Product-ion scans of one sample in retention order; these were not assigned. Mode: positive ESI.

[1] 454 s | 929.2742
mass: [172.112,226.886,226.960,243.109,243.932,265.959,300.154,303.762,320.155,326.166,333.376,344.789,403.238,406.871,413.267,415.183,416.188,416.196,417.185,417.218,419.318,439.167,446.832,455.426,471.104,536.050,537.389,538.404,539.393,569.352,572.362,687.486,739.768,857.790,895.251,927.261]
RelativeIntensity: [28,24,34,30,18,28,24,33,21,18,21,25,23,22,24,100,43,26,46,18,18,26,20,18,24,26,86,21,21,21,20,23,21,20,26,20]

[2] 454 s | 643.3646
mass: [95.119,95.973,119.997,121.014,130.159,137.008,138.989,139.024,153.003,155.023,156.020,171.017,178.821,179.906,255.114,255.231,259.029,283.131,283.257,284.269,311.290,372.164,374.286,377.814,391.310,392.316,406.253,437.167,473.254,538.421,557.288,577.353,613.378,639.730,640.400,641.460]
RelativeIntensity: [36,49,50,74,46,68,44,30,68,36,54,31,40,36,30,33,33,33,75,82,41,30,30,34,100,38,35,33,40,32,30,35,41,30,46,42]

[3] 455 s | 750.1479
mass: [147.122,184.889,185.889,233.073,270.025,271.079,274.154,362.930,367.067,387.223,388.213,431.124,448.158,471.145,503.082,522.248,568.758,598.591,607.035,611.683,639.283,653.316,658.501,681.482,683.509,693.359,694.422,695.363,696.352,701.162,709.180,709.378,710.383,711.375,714.379,715.198]
RelativeIntensity: [12,12,10,8,11,9,9,10,9,9,9,12,10,9,11,10,9,10,12,9,10,9,10,9,9,32,9,12,12,10,9,100,73,65,10,9]

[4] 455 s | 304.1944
mass: [160.016,161.138,162.008,190.771,191.932,212.231,233.103,256.865,268.183,272.128,274.141]
RelativeIntensity: [49,44,5,5,10,100,15,33,36,30,26]

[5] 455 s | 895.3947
mass: [162.942,184.891,217.153,217.808,226.943,244.146,289.174,307.264,309.277,342.309,346.798,363.700,366.293,377.736,380.988,383.089,385.176,439.366,451.019,454.878,472.868,502.841,509.248,510.907,537.305,537.393,538.397,539.393,540.407,541.438,541.630,553.806,642.406,715.310,741.397,875.436]
RelativeIntensity: [4,5,5,4,6,4,5,5,4,4,4,4,5,4,4,5,8,7,4,6,5,6,5,5,4,100,47,13,8,5,4,5,4,5,5,4]

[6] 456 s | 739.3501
mass: [158.962,163.071,171.071,207.067,225.879,226.955,233.076,235.177,240.743,243.133,258.098,274.151,311.295,333.830,346.694,381.201,381.295,382.307,383.289,384.918,385.168,385.232,399.314,408.735,501.315,522.274,538.961,597.700,700.541,703.441,733.630,735.474,736.515,736.965,737.505,737.600]
RelativeIntensity: [10,11,10,13,7,11,13,11,8,12,11,10,12,9,10,15,100,48,9,10,10,16,9,11,11,12,8,7,8,9,7,8,13,7,20,9]

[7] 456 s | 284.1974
mass: [102.098,194.069,214.213,235.892,258.021,279.020,282.127]
RelativeIntensity: [100,98,96,34,38,62,46]

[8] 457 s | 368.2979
mass: [116.043,123.120,152.029,184.889,192.235,199.092,251.742,275.775,312.193,314.080,324.332,324.360,335.148,366.190]
RelativeIntensity: [42,80,30,40,8,68,97,58,70,68,45,100,53,78]

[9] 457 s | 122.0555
mass: [106.069,107.072]
RelativeIntensity: [40,100]

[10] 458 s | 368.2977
mass: [130.964,131.066,140.134,196.012,237.025,268.284,309.190,324.328,325.329,340.262,365.886]
RelativeIntensity: [54,53,50,64,53,35,39,57,35,100,36]

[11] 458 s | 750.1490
mass: [142.939,147.122,219.102,233.052,245.997,260.158,269.855,282.051,333.076,334.835,345.136,385.231,387.230,392.303,399.168,419.187,451.916,473.138,473.847,492.700,523.207,602.670,653.312,656.338,680.516,693.355,695.353,697.384,698.021,709.181,709.380,709.651,710.384,711.381,712.388,748.002]
RelativeIntensity: [9,10,10,10,9,8,10,9,9,12,10,14,9,8,9,8,9,9,9,9,13,11,15,9,9,41,20,9,10,9,100,10,75,52,24,10]

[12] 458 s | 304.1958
mass: [173.118,212.235,213.230,226.200,272.237,275.131]
RelativeIntensity: [32,100,14,27,23,8]

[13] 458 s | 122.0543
mass: [106.068,107.073,107.089]
RelativeIntensity: [76,100,29]

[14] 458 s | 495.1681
mass: [158.968,165.073,171.056,172.127,173.121,191.133,194.966,202.966,240.163,241.266,267.802,324.375,339.297,347.169,354.105,361.181,412.131,414.336,437.221,449.732,452.416,493.243,493.308]
RelativeIntensity: [69,74,83,72,100,65,80,80,59,83,67,59,72,63,61,82,56,41,54,59,57,41,70]

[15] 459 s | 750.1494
mass: [158.965,184.895,226.943,243.960,252.879,254.952,269.094,286.992,287.107,309.887,329.258,333.064,345.129,369.194,385.231,387.226,393.297,409.127,409.231,478.194,481.241,489.189,490.824,521.220,607.749,615.381,631.418,693.354,694.355,695.340,709.380,710.376,711.379,712.379,712.463,713.377]
RelativeIntensity: [15,8,9,7,8,10,7,8,13,8,7,14,9,8,13,9,8,8,8,7,8,7,8,12,9,9,8,21,19,12,100,45,55,32,8,10]

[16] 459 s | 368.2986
mass: [184.892,186.895,193.053,226.086,226.269,262.904,264.879,267.793,267.890,270.729,284.293,302.106,305.353,307.035,324.323,332.287,362.771]
RelativeIntensity: [81,63,71,67,67,98,65,65,31,35,83,56,100,73,96,54,81]

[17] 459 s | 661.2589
mass: [116.058,158.968,162.904,184.882,211.988,218.911,221.078,221.146,239.963,243.947,276.165,347.785,352.175,362.707,365.106,365.989,371.163,377.191,383.148,397.373,411.223,443.847,471.105,495.248,504.329,505.232,521.361,542.883,550.734,579.417,592.453,600.068,658.589,659.401,659.463,659.606]
RelativeIntensity: [63,68,51,100,53,40,48,40,60,42,47,38,43,68,40,46,48,47,49,41,43,38,48,49,49,52,42,42,60,56,54,65,42,43,59,40]

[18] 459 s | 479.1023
mass: [116.049,125.057,138.110,154.075,179.087,185.046,232.196,238.885,251.045,252.195,252.916,257.798,280.869,284.127,321.139,321.257,363.260,364.175,401.338,409.263,415.195,430.365,445.811,474.190,475.834,477.420]
RelativeIntensity: [39,83,72,30,69,28,81,54,63,83,63,9,91,67,78,54,57,65,74,89,41,48,43,19,61,100]

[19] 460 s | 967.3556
mass: [158.960,216.922,226.944,233.910,236.936,251.108,252.884,259.908,270.984,294.936,310.259,315.126,320.861,332.102,334.919,336.838,372.168,389.309,421.150,430.906,439.146,449.272,462.269,504.248,509.702,537.388,537.422,557.142,561.911,563.838,626.684,644.588,693.763,756.475,895.599,965.786]
RelativeIntensity: [85,64,59,41,80,46,46,51,41,43,53,55,51,43,41,41,51,64,58,56,51,100,56,45,49,94,58,48,54,64,55,50,44,73,46,53]

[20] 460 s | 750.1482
mass: [115.056,209.121,251.083,253.089,303.980,315.047,331.133,333.064,346.789,346.909,369.194,385.090,388.207,409.230,447.133,489.178,501.364,505.195,537.396,550.887,631.424,641.412,645.132,653.309,654.314,679.291,693.174,693.349,694.348,695.353,709.374,710.377,711.375,712.169,712.378,713.422]
RelativeIntensity: [6,6,6,6,6,12,9,13,8,7,6,6,6,7,9,7,6,6,8,6,7,6,6,23,7,6,6,41,16,17,100,67,51,6,35,7]

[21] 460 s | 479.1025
mass: [116.055,157.128,172.117,184.888,189.044,198.993,204.921,206.154,242.972,251.048,321.278,324.349,415.073,440.318,476.285,477.275,477.510]
RelativeIntensity: [92,50,65,73,100,58,62,57,78,65,28,53,43,38,13,38,30]

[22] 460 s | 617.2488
mass: [116.992,122.093,132.991,182.951,184.886,193.138,195.071,195.221,203.082,213.000,236.972,240.083,242.963,269.106,301.058,379.168,397.864,467.185,531.369,532.379,534.415,546.375,575.341,577.328,578.362,579.329,615.143,615.550]
RelativeIntensity: [93,62,89,78,80,98,76,76,64,93,73,84,100,69,96,58,89,62,87,78,91,58,71,58,91,62,93,78]

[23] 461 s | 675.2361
mass: [144.928,164.038,175.072,184.893,216.831,250.005,254.904,264.924,273.114,282.271,318.874,320.030,320.903,346.787,362.763,387.131,411.307,429.861,496.351,519.045,521.464,537.402,538.398,539.382,545.036,569.389,601.946,607.387,610.708,630.490,632.331,651.279,656.189,663.398,672.388,672.941]
RelativeIntensity: [44,33,38,100,36,46,27,36,34,33,26,29,40,40,39,28,38,32,39,33,28,38,42,31,49,48,40,26,28,28,25,33,44,25,48,58]

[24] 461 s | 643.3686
mass: [104.984,119.999,121.012,122.031,123.025,125.131,129.870,137.008,138.855,139.026,153.002,155.025,158.952,171.017,172.117,173.027,189.017,212.991,250.887,265.332,283.265,284.271,311.296,350.864,357.009,373.290,391.298,392.307,423.210,427.220,509.364,568.032,575.293,606.991,629.676,640.419]
RelativeIntensity: [36,39,67,32,33,43,29,40,47,32,48,36,33,29,31,29,31,35,38,35,100,67,59,31,47,35,63,46,38,35,31,50,36,30,32,30]

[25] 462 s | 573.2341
mass: [111.044,135.012,147.960,173.108,205.081,240.123,351.189,359.159,367.188,375.191,398.388,403.169,409.146,409.492,427.841,462.294,477.275,480.031,513.279,540.329,559.624,561.598,565.686,568.188,569.764,570.382,571.266,571.404,571.476]
RelativeIntensity: [86,73,100,71,55,10,84,61,65,65,100,67,61,35,73,47,78,39,86,100,20,49,69,20,84,73,41,88,69]

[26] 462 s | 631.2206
mass: [140.117,154.005,224.884,226.955,227.068,252.899,284.156,288.927,291.222,292.885,299.069,319.059,320.857,326.802,347.780,359.174,395.830,407.224,420.149,455.320,461.162,466.050,471.752,472.734,505.225,508.138,518.238,519.221,519.297,537.230,558.612,561.268,563.373,575.283,628.433,628.892]
RelativeIntensity: [73,69,67,65,100,71,93,62,84,64,47,89,58,49,67,85,67,56,89,69,62,53,85,49,78,55,69,56,65,76,76,58,73,82,60,64]

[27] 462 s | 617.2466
mass: [168.933,184.892,186.943,200.944,206.117,220.983,223.124,226.963,233.182,240.956,242.952,252.852,259.942,315.121,335.221,342.828,371.246,375.283,380.211,382.294,391.218,410.133,411.076,456.718,462.773,480.367,498.298,555.803,577.314,578.319,583.312,583.937,586.407,615.335,615.424,615.725]
RelativeIntensity: [57,44,31,40,41,43,35,44,42,100,30,33,42,55,47,52,37,40,44,40,37,49,46,38,54,37,43,64,41,45,40,41,47,65,34,55]

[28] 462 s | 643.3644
mass: [102.090,111.092,111.939,121.017,122.018,129.032,137.008,152.864,153.006,157.084,171.016,172.114,184.887,185.889,225.885,256.230,269.864,273.163,279.216,283.258,283.285,284.269,296.921,302.797,337.858,339.322,391.293,392.311,471.095,519.271,537.401,558.396,580.992,639.633,639.986,641.479]
RelativeIntensity: [35,35,24,60,23,23,100,29,52,23,35,30,56,27,29,24,23,29,26,25,35,36,32,26,26,26,24,31,42,24,26,28,24,24,35,25]

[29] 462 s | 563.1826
mass: [118.970,120.004,154.988,156.949,158.020,158.965,163.005,184.889,185.892,243.136,269.776,283.154,314.281,322.928,341.352,395.311,409.150,433.939,468.334,477.327,501.230,519.276,525.727,528.121,529.773,530.309,532.493,555.897,560.415,560.524,561.141,561.395]
RelativeIntensity: [67,48,70,19,67,39,54,75,40,52,30,54,55,30,75,46,48,42,27,60,87,67,18,61,51,46,66,37,61,36,55,100]

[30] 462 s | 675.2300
mass: [108.084,127.115,192.945,202.006,217.074,233.103,240.197,250.878,252.875,254.011,254.881,267.886,297.268,321.081,321.856,337.842,346.794,350.808,371.162,398.265,399.167,399.219,421.254,493.759,497.299,522.364,530.383,537.371,604.135,604.776,606.368,606.946,655.379,657.163,673.445,673.514]
RelativeIntensity: [85,61,72,70,87,57,65,80,57,57,87,74,87,78,56,81,69,74,70,57,74,69,70,56,70,69,56,87,61,78,76,89,65,100,87,72]

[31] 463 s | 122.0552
mass: [106.066,107.033,107.072]
RelativeIntensity: [100,32,39]

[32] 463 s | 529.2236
mass: [126.099,143.013,185.886,192.023,201.113,224.935,242.854,251.187,283.268,300.799,332.251,341.202,342.250,344.792,358.187,415.037,431.232,457.322,458.012,483.361,485.384,526.316,526.518,527.385]
RelativeIntensity: [68,100,59,40,65,67,87,49,68,38,49,63,56,62,51,62,60,62,65,67,67,54,63,43]

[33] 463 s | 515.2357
mass: [95.989,115.027,116.056,143.016,145.024,172.113,184.881,209.019,226.958,243.938,252.874,303.886,331.247,343.138,371.170,480.582,490.881,506.664,511.861,513.415]
RelativeIntensity: [4,42,32,26,31,100,27,30,38,27,27,37,7,26,27,27,25,27,40,30]

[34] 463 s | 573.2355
mass: [128.953,141.023,158.969,184.892,226.960,271.171,282.954,300.772,305.189,326.184,347.844,353.221,372.156,414.060,427.150,429.288,447.312,452.441,453.966,461.426,492.333,500.523,519.363,531.255,539.359,553.694,557.095,566.785,568.616,569.879,570.387,571.316]
RelativeIntensity: [76,53,53,72,100,66,45,60,53,66,29,45,57,66,76,55,50,47,43,29,59,67,47,47,52,81,53,33,50,26,29,78]

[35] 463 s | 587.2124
mass: [107.110,115.076,149.103,175.038,212.980,226.946,264.131,264.270,281.085,285.840,287.994,301.214,309.316,337.843,340.948,381.871,472.150,486.235,512.735,514.069,526.508,527.376,528.414,529.394,539.012,545.357,571.438,577.300,583.918,584.375,584.881,585.362,585.478]
RelativeIntensity: [49,31,54,35,31,39,33,48,41,34,58,49,32,33,25,31,25,44,25,34,38,36,37,23,57,24,27,48,42,53,30,100,31]

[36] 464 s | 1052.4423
mass: [135.005,158.961,159.885,226.950,227.948,294.933,317.994,343.227,350.350,354.824,359.884,371.154,371.404,382.268,385.758,409.344,415.195,433.235,446.723,446.874,459.816,461.897,472.548,475.890,503.872,537.221,537.393,538.396,538.754,539.397,685.353,829.573,922.509,959.351,977.952,1047.731]
RelativeIntensity: [10,10,10,12,12,12,9,10,12,12,10,9,10,10,9,9,8,9,9,10,13,13,10,9,10,10,100,50,9,24,10,10,10,8,10,8]

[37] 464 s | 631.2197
mass: [140.957,143.106,158.963,184.888,198.065,226.949,244.271,269.155,289.117,295.145,311.163,313.164,330.826,334.828,354.816,417.965,426.718,435.292,460.208,471.104,475.217,476.220,490.890,502.225,504.203,527.961,565.360,567.368,573.371,586.480,598.884,613.471,621.597,628.425,629.407,629.592]
RelativeIntensity: [57,81,70,67,100,70,81,54,63,74,80,78,63,61,63,61,78,48,52,72,50,81,63,48,65,93,59,87,50,63,81,56,67,80,57,56]

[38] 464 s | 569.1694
mass: [128.949,142.942,158.964,172.114,184.895,185.886,197.083,209.238,226.949,233.012,265.975,277.181,277.918,279.200,291.164,294.878,330.783,363.924,390.306,415.268,431.980,445.143,467.296,513.361,526.316,531.255,533.827,566.340,567.316,567.377]
RelativeIntensity: [53,53,100,71,51,43,46,43,84,59,96,71,69,65,60,59,37,35,49,47,47,53,28,54,65,44,56,35,38,97]

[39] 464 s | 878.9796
mass: [116.054,128.142,172.116,173.119,268.024,286.035,471.106,472.107,473.101,474.104,475.099]
RelativeIntensity: [17,4,49,7,5,8,100,32,55,15,5]

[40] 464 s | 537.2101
mass: [128.143,161.024,173.084,190.858,200.859,203.119,222.976,226.158,266.059,281.783,283.268,284.817,288.285,318.835,332.816,346.798,347.058,371.170,372.160,392.227,424.082,461.499,534.300,534.337,535.326]
RelativeIntensity: [82,68,89,82,66,89,98,91,93,64,84,55,50,52,100,70,80,89,70,80,43,61,61,100,89]

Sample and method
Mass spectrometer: maXis
Run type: standard
Method: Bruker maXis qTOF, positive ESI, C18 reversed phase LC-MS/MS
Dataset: NIH Natural Products Library
Repository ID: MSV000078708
